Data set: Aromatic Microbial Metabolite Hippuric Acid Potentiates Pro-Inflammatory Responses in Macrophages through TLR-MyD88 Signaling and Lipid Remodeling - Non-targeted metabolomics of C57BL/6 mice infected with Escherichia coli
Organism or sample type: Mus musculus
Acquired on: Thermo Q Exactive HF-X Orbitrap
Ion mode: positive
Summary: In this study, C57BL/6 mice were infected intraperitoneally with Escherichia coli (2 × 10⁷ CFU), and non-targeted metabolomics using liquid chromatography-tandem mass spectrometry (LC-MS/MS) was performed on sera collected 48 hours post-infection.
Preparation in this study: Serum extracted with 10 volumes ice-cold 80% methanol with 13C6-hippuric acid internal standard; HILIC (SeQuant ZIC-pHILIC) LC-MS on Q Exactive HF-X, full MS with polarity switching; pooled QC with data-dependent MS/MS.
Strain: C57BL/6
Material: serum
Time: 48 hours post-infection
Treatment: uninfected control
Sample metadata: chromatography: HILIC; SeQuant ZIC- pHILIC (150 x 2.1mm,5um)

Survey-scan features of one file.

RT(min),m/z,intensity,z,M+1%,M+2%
8.67,58.0648,7.1e5,-,-,-
8.67,688.5889,6.5e5,-,-,-
8.67,247.1405,6.0e5,-,-,-
8.67,378.0476,5.5e5,-,-,-
8.67,252.0369,4.5e5,-,-,-
8.67,126.0285,4.3e5,-,-,-
8.67,126.0160,4.1e5,-,-,-
8.67,361.0880,4.1e5,-,-,-
8.67,251.0473,3.7e5,-,-,-
8.67,394.0762,3.4e5,-,-,-
8.68,125.0003,3.3e6,-,-,-
8.68,98.9845,1.7e6,-,-,-
8.68,126.0270,8.4e5,-,-,-
8.68,86.0967,8.0e5,-,-,-
8.68,697.1025,6.2e5,-,-,-
8.68,469.1986,3.6e5,-,-,-
8.70,127.0393,3.3e6,-,-,-
8.70,109.0288,1.1e6,-,-,-
8.70,233.1139,9.0e5,-,-,-
8.72,389.1802,7.8e5,-,-,-
8.72,219.1344,5.9e5,-,-,-
8.72,404.0118,5.4e5,-,-,-
8.74,86.0603,6.4e6,-,-,-
8.74,127.0329,1.4e6,-,-,-
8.74,99.0444,8.0e5,-,-,-
8.74,204.0872,7.4e5,-,-,-
8.74,291.1194,5.3e5,-,-,-
8.76,114.0553,1.1e6,-,-,-
8.78,72.0554,7.8e5,-,-,-
8.78,163.1333,6.0e5,-,-,-
8.78,57.0449,5.2e5,-,-,-
8.80,215.0702,3.2e6,-,-,-
8.80,206.0487,1.3e6,-,-,-
8.80,314.0716,7.4e5,-,-,-
8.80,57.5232,6.8e5,-,-,-
8.80,361.1658,6.0e5,-,-,-
8.82,131.6366,2.5e6,-,-,-
8.82,72.0556,1.2e6,-,-,-
8.82,131.0820,8.0e5,-,-,-
8.82,213.0950,5.4e5,-,-,-
8.83,132.5195,3.1e6,-,-,-
8.83,87.0791,1.7e6,-,-,-
8.83,240.1430,5.2e5,-,-,-
8.85,132.0846,3.7e6,-,-,-
8.85,345.0784,1.2e6,-,-,-
8.85,457.1717,8.1e5,-,-,-
8.87,311.1243,6.6e6,1,15,-
8.87,458.1683,3.5e6,1,17,-
8.87,343.1651,1.5e6,-,-,-
8.87,115.0506,1.2e6,-,-,-
8.87,182.0817,6.7e5,-,-,-
8.87,127.0330,6.0e5,-,-,-
8.87,73.0650,5.4e5,-,-,-
8.89,238.0926,1.1e6,-,-,-
8.89,281.0304,9.4e5,-,-,-
8.89,268.1031,7.6e5,-,-,-
8.89,117.0913,4.2e5,-,-,-
8.91,391.1025,5.1e6,1,15,-
8.91,383.1167,2.9e6,-,-,-
8.91,307.0268,2.2e6,-,-,-
8.91,390.1060,1.2e6,-,-,-
8.91,219.0272,1.1e6,-,-,-
8.91,374.0927,1.1e6,-,-,-
8.91,308.0916,6.7e5,-,-,-
8.91,301.0750,5.4e5,-,-,-
8.91,185.0925,4.0e5,-,-,-
8.93,191.1031,4.7e6,-,-,-
8.93,130.1594,3.0e6,-,-,-
8.93,234.0776,2.4e6,-,-,-
8.93,261.1451,1.0e6,-,-,-
8.93,298.0768,9.1e5,-,-,-
8.93,385.0043,8.8e5,-,-,-
8.93,202.0716,5.5e5,-,-,-
8.93,218.1505,4.9e5,-,-,-
8.93,469.0801,4.4e5,-,-,-
8.93,84.0811,3.4e5,-,-,-
8.95,189.1239,5.6e6,-,-,-
8.95,83.0606,2.2e6,-,-,-
8.95,295.0964,6.4e5,-,-,-
8.95,193.9983,5.8e5,-,-,-
8.95,95.0607,4.4e5,-,-,-
8.96,288.0753,3.7e6,-,-,-
8.96,217.1300,2.8e6,-,-,-
8.98,149.0238,6.2e6,-,-,-
8.98,712.8317,2.0e6,1,42,-
8.98,310.0574,7.5e5,-,-,-
8.98,136.0220,6.0e5,-,-,-
8.98,270.0647,5.3e5,-,-,-
9.00,56.0496,8.3e5,-,-,-
9.00,173.0813,8.0e5,-,-,-
9.00,112.0872,6.3e5,-,-,-
9.00,172.1166,6.2e5,-,-,-
9.02,156.9910,7.4e5,-,-,-
9.02,276.1963,6.1e5,-,-,-
9.04,126.0554,1.6e6,-,-,-
9.04,713.3333,1.5e6,2,56,-
9.04,434.1445,7.7e5,-,-,-
9.04,280.1629,6.7e5,-,-,-
9.06,147.0662,3.8e6,-,-,-
9.06,147.0838,3.5e6,-,-,-
9.06,130.0627,1.8e6,-,-,-
9.06,130.0416,1.6e6,-,-,-
9.06,56.0498,1.4e6,-,-,-
9.06,269.1153,1.0e6,-,-,-
9.06,195.0884,9.6e5,-,-,-
9.06,151.0483,7.5e5,-,-,-
9.06,79.0215,4.0e5,-,-,-
9.08,147.0913,7.1e6,-,-,-
9.08,130.0529,7.0e6,-,-,-
9.08,147.0696,4.3e6,-,-,-
9.08,147.0853,2.2e6,-,-,-
9.08,130.0445,1.7e6,-,-,-
9.08,146.5593,1.7e6,-,-,-
9.08,349.0658,1.6e6,-,-,-
9.08,130.0556,1.4e6,-,-,-
9.08,130.0595,1.2e6,-,-,-
9.08,82.0654,1.0e6,-,-,-
9.08,112.0396,8.6e5,-,-,-
9.08,150.0271,6.4e5,-,-,-
9.08,315.1154,6.2e5,-,-,-
9.08,199.1698,5.2e5,-,-,-
9.10,315.1279,1.2e6,-,-,-
9.10,244.0231,9.3e5,-,-,-
9.10,75.0313,4.1e5,-,-,-
9.10,340.1541,3.7e5,-,-,-
9.11,358.1648,3.4e6,-,-,-
9.11,147.5967,1.7e6,-,-,-
9.11,225.1239,9.4e5,-,-,-
9.11,59.0368,8.6e5,-,-,-
9.11,351.0613,7.2e5,-,-,-
9.11,130.4827,6.7e5,-,-,-
9.11,129.6200,6.4e5,-,-,-
9.11,371.0478,5.8e5,-,-,-
9.11,111.0557,4.9e5,-,-,-
9.13,190.0715,1.9e6,-,-,-
9.13,80.0497,1.6e6,-,-,-
9.13,294.1494,1.2e6,-,-,-
9.13,128.0710,7.7e5,-,-,-
9.13,304.2488,5.7e5,-,-,-
9.15,131.0473,3.1e6,-,-,-
9.15,185.0328,1.1e6,-,-,-
9.15,225.0542,8.5e5,-,-,-
9.15,107.0607,7.7e5,-,-,-
9.15,265.0242,6.7e5,-,-,-
9.15,125.0713,6.1e5,-,-,-
9.15,213.0949,5.7e5,-,-,-
9.15,107.0657,4.9e5,-,-,-
9.17,190.1191,6.9e6,1,11,-
9.17,85.0417,9.0e5,-,-,-
9.17,85.0522,4.1e5,-,-,-
9.19,185.1851,1.9e6,-,-,-
9.19,662.3078,8.0e5,2,79,-
9.19,212.0893,6.0e5,-,-,-
9.21,173.0925,1.6e6,-,-,-
9.21,136.0641,1.1e6,-,-,-
9.21,153.0775,8.2e5,-,-,-
9.21,146.0819,6.0e5,-,-,-
9.21,176.1286,4.4e5,-,-,-
9.23,149.0578,4.5e6,1,7,-
9.23,249.1086,2.3e6,-,-,-
9.23,89.0551,9.8e5,-,-,-
9.23,127.0870,9.0e5,-,-,-
9.23,177.1239,7.7e5,-,-,-
9.23,107.0706,3.2e5,-,-,-
9.25,148.0740,4.6e6,-,-,-
9.25,175.0718,3.9e6,-,-,-
9.25,59.0607,3.9e6,-,-,-
9.25,155.0432,2.4e6,-,-,-
9.25,87.0556,1.6e6,-,-,-
9.25,174.0879,6.3e5,-,-,-
9.26,90.0553,6.9e6,-,-,-
9.26,195.0885,7.2e5,-,-,-
9.26,136.0641,6.8e5,-,-,-
9.26,460.1948,6.1e5,-,-,-
9.26,450.2142,6.1e5,-,-,-
9.26,87.0444,3.7e5,-,-,-
9.28,162.0765,5.3e6,-,-,-
9.28,116.0346,1.1e6,-,-,-
9.28,449.9636,5.0e5,-,-,-
9.28,450.4648,4.6e5,-,-,-
9.28,225.1321,4.1e5,-,-,-
9.30,149.0238,6.6e6,-,-,-
9.30,176.1035,4.3e6,-,-,-
9.30,222.0800,1.5e6,-,-,-
9.30,245.1138,6.3e5,-,-,-
9.30,163.0718,5.9e5,-,-,-
9.30,101.0601,4.9e5,-,-,-
9.32,100.0760,6.7e5,-,-,-
9.32,132.0659,4.4e5,-,-,-
9.34,176.0559,4.9e6,1,7,-
9.34,216.0637,3.5e6,1,7,-
9.34,196.0808,5.1e5,-,-,-
9.36,91.0545,1.4e6,-,-,-
9.36,160.9671,5.2e5,-,-,-
9.36,148.0972,4.0e5,-,-,-
9.38,98.0604,1.5e6,-,-,-
9.38,565.9333,1.2e6,3,77,-
9.38,212.0897,9.2e5,-,-,-
9.38,246.9206,3.5e5,-,-,-
9.38,298.0532,3.4e5,-,-,-
